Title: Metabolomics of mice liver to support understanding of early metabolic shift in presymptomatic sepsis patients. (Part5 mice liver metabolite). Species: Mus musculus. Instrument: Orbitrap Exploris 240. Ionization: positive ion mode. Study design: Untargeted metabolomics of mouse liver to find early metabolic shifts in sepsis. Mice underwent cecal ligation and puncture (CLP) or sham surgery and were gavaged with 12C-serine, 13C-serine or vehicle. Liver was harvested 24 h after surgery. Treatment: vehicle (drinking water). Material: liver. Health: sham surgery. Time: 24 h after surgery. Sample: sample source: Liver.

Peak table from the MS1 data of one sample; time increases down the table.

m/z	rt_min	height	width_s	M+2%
822.610	6.60	4.1e5	3	-
664.502	6.60	4.0e5	3	-
646.409	6.60	3.7e5	7	-
430.609	6.60	3.6e5	3	-
328.210	6.60	3.4e5	3	-
171.113	6.60	3.4e5	5	-
822.411	6.60	3.3e5	3	-
346.197	6.60	2.4e5	6	-
650.021	6.60	2.3e5	5	-
652.040	6.60	2.2e5	4	-
497.793	6.61	1.6e6	3	-
373.281	6.61	1.5e6	3	-
418.209	6.61	1.2e6	3	-
336.192	6.61	1.2e6	3	-
524.003	6.61	9.7e5	3	-
331.989	6.61	9.2e5	3	-
433.748	6.61	8.9e5	3	-
440.191	6.61	8.7e5	3	-
607.369	6.61	8.7e5	3	-
256.166	6.61	7.8e5	3	-
296.158	6.61	7.1e5	3	-
257.150	6.61	6.4e5	3	-
358.174	6.61	6.2e5	3	-
581.334	6.61	4.7e5	3	-
704.135	6.61	3.9e5	3	-
490.286	6.61	3.8e5	3	-
785.502	6.61	3.7e5	3	-
938.845	6.61	3.5e5	3	-
849.436	6.61	3.1e5	4	-
716.894	6.61	2.6e5	4	-
492.269	6.61	2.1e5	3	-
449.241	6.62	1.8e6	3	-
449.040	6.62	1.6e6	3	-
449.441	6.62	1.2e6	3	-
580.070	6.62	9.1e5	3	-
579.819	6.62	7.1e5	3	-
566.544	6.62	5.8e5	2	-
413.755	6.62	5.2e5	3	-
755.388	6.62	4.8e5	3	-
213.160	6.62	4.6e5	6	-
